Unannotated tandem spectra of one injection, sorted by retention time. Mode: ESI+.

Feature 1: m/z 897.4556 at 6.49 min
mass: 597.3314 657.3591 658.3668 717.3750 718.3895 775.4128 835.4644 836.4323 837.4329 838.4292 894.5859 895.4626 895.5809 897.4512
I: 62 64 92 133 71 69 87 77 175 75 68 573 71 999

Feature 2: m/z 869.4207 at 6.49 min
mass: 303.2240 307.2478 369.2653 507.2940 627.3506 750.3705 807.4056 808.4180 809.3915 810.3920 811.4066 867.4450 867.5397 869.4188
I: 106 134 139 104 186 123 115 136 352 205 166 579 126 999

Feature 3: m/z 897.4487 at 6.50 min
mass: 129.0715 133.1018 183.1175 535.3384 656.3822 657.3563 715.4120 777.4026 816.4594 835.4369 837.4325 838.4232 895.4626 897.4521
I: 92 84 65 72 75 70 81 91 80 144 157 124 346 999

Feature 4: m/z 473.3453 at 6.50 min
mass: 77.0608 133.1005 147.1145 192.0968 253.0682 277.2161 285.1754 385.1652 391.3428 409.7488 415.1742 471.2107 471.2577 473.3457
I: 76 155 116 106 93 98 76 81 84 86 79 84 138 999

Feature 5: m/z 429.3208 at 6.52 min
mass: 87.0396 110.0767 189.1671 213.1635 233.1594 253.1993 299.2316 323.2597 323.6564 324.3288 381.1269 391.1121 415.2387 427.1443
I: 329 529 306 341 447 282 282 306 376 999 376 282 329 317

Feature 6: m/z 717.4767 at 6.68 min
mass: 83.0494 144.0771 166.0856 184.0733 185.1314 221.1414 242.2891 307.2571 321.2224 663.3711 695.0467 715.4403 715.5229 717.4778
I: 32 45 62 42 39 39 37 37 35 35 31 48 45 999

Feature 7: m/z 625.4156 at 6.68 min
mass: 227.1999 247.9320 413.9790 475.9886 477.9896 540.0068 622.0280 623.0318
I: 120 46 31 30 36 79 999 279

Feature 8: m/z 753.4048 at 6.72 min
mass: 89.0606 131.0682 177.1101 325.2730 453.2893 573.3446 633.3577 693.3798 694.3892 749.4590 750.4713 750.5093 751.4327 753.4076
I: 69 64 72 67 81 83 117 153 157 137 111 196 292 999

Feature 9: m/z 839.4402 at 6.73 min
mass: 133.0856 291.2316 539.3450 599.3491 659.3800 718.4208 719.4036 777.4357 779.4221 782.5112 835.4863 836.4483 837.4545 839.4446
I: 67 91 86 87 118 72 91 100 143 76 67 79 350 999

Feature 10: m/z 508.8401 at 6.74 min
mass: 89.0607 133.0867 144.0743 177.1118 211.2042 227.2003 228.2035 232.1285 255.2302 256.2346 500.3282 506.3114 507.2943 508.8378
I: 50 74 44 55 61 999 62 62 902 185 103 50 201 65

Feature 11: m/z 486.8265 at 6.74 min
mass: 89.0603 133.0833 155.1080 193.1972 211.2082 232.1342 255.2313 256.2324 257.2375 291.2617 308.3078 311.1990 413.2455 485.2703
I: 132 203 50 50 113 47 999 50 58 53 50 45 89 343

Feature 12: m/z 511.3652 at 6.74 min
mass: 133.0871 144.0767 210.1154 227.1997 227.2331 228.2048 255.2314 256.2332 283.2617 465.3417 508.8439 509.3401 511.3646
I: 56 44 47 999 30 112 283 105 30 54 58 41 154

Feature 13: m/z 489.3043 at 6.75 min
mass: 89.0585 95.0844 133.0840 210.1153 211.2036 227.2034 254.1494 255.2309 256.2351 353.2705 478.3154 486.2753 487.3612 489.3046
I: 117 52 65 70 151 126 49 918 200 65 86 102 610 999

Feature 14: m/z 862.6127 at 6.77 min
mass: 89.0581 133.0840 255.2308 256.2333 862.6118
I: 48 145 999 130 456

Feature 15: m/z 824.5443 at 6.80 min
mass: 255.2303 256.2342 257.2393 595.3315 820.5824 821.5933 824.5438
I: 35 27 16 16 38 20 999

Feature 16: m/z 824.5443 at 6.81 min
mass: 255.2331 256.2324 257.2368 595.3281 820.5967 821.5887 824.5437
I: 41 50 16 14 41 19 999

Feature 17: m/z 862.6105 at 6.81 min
mass: 89.0593 133.0841 177.1098 255.2312 256.2334 862.6087
I: 54 71 38 999 190 457

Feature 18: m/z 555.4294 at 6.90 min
mass: 89.0583 133.0844 255.2309 256.2348 537.4002 538.4035 555.4304
I: 33 37 999 204 158 57 70

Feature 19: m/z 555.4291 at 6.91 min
mass: 89.0591 133.0843 255.2307 256.2343 537.4000 538.4029 555.4285
I: 34 35 999 198 180 51 73

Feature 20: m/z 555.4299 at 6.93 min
mass: 255.2307 256.2346 537.3989 538.4015 555.4294
I: 999 157 164 61 61

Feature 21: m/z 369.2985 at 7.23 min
mass: 109.0972 116.0771 175.1342 184.0704 230.9911 300.0628 325.3253 337.1588 345.2019 365.8291 369.2945
I: 56 54 46 73 95 39 51 59 54 46 999

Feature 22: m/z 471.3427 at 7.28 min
mass: 121.1054 123.0424 181.1563 233.2241 266.0223 278.1757 307.2534 335.1214 352.2936 405.2213 431.2689 459.1257 468.5399 469.3188
I: 999 411 529 588 411 588 666 431 608 568 647 764 608 862

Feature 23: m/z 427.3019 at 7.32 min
mass: 81.0688 154.1134 158.0860 188.1469 275.2777 309.0735 310.3041 371.2624 425.1301 425.2926 425.3365 427.3026
I: 97 131 127 57 127 97 80 77 74 77 64 999

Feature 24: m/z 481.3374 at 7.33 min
mass: 80.0520 89.0584 133.0845 146.0921 163.1276 177.1089 216.9299 221.1387 269.2175 283.2628 284.2647 285.2702 341.3004 479.3294
I: 36 115 224 42 39 34 44 46 34 999 114 62 42 90

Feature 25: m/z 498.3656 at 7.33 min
mass: 89.0574 133.0873 166.0837 210.1120 276.1555 283.2627 284.2664 285.2080 333.1945 377.2107 492.3269 495.3281 495.5626 495.8082
I: 115 62 73 62 60 999 315 67 57 64 106 122 73 78

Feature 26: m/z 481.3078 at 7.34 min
mass: 83.0853 87.0436 89.0577 97.1019 133.0835 177.1130 199.1250 221.1348 232.1265 239.2351 283.2629 284.2640 479.3329 481.3081
I: 20 23 91 20 141 59 43 23 30 53 557 88 42 999

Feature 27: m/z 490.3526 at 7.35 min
mass: 89.0576 133.0735 147.0752 177.1068 199.1304 221.2214 232.1334 283.2638 284.2614 285.2742 329.2275 381.0213 488.2969 488.3647
I: 94 59 91 83 85 74 63 999 353 65 78 63 283 67

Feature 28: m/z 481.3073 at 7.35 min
mass: 89.0585 131.0762 133.0816 177.1091 210.1130 221.1372 239.2339 283.2628 284.2623 285.2690 309.1941 478.8267 479.3450 481.3073
I: 28 13 21 49 21 15 24 316 40 12 14 15 19 999

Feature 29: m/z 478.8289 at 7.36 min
mass: 89.0596 95.0832 133.0842 175.0919 177.0436 177.1125 239.2405 264.8452 283.2618 284.2625 446.8204 470.8104 476.2991 477.3132
I: 62 47 147 61 47 214 122 52 999 146 56 57 47 53

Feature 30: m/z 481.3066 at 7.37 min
mass: 89.0583 133.0840 134.0895 177.1129 188.1022 239.2338 257.7794 283.2623 284.2648 433.7111 471.3214 479.3083 479.3320 481.3063
I: 103 56 17 47 28 21 16 377 76 12 16 21 20 999

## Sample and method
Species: Homo sapiens
Acquired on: maXis
Study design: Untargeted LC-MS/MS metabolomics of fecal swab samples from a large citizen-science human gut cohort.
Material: feces
Extract: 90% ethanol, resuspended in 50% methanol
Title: AmericanGut3K dataset
Tags: Fecal
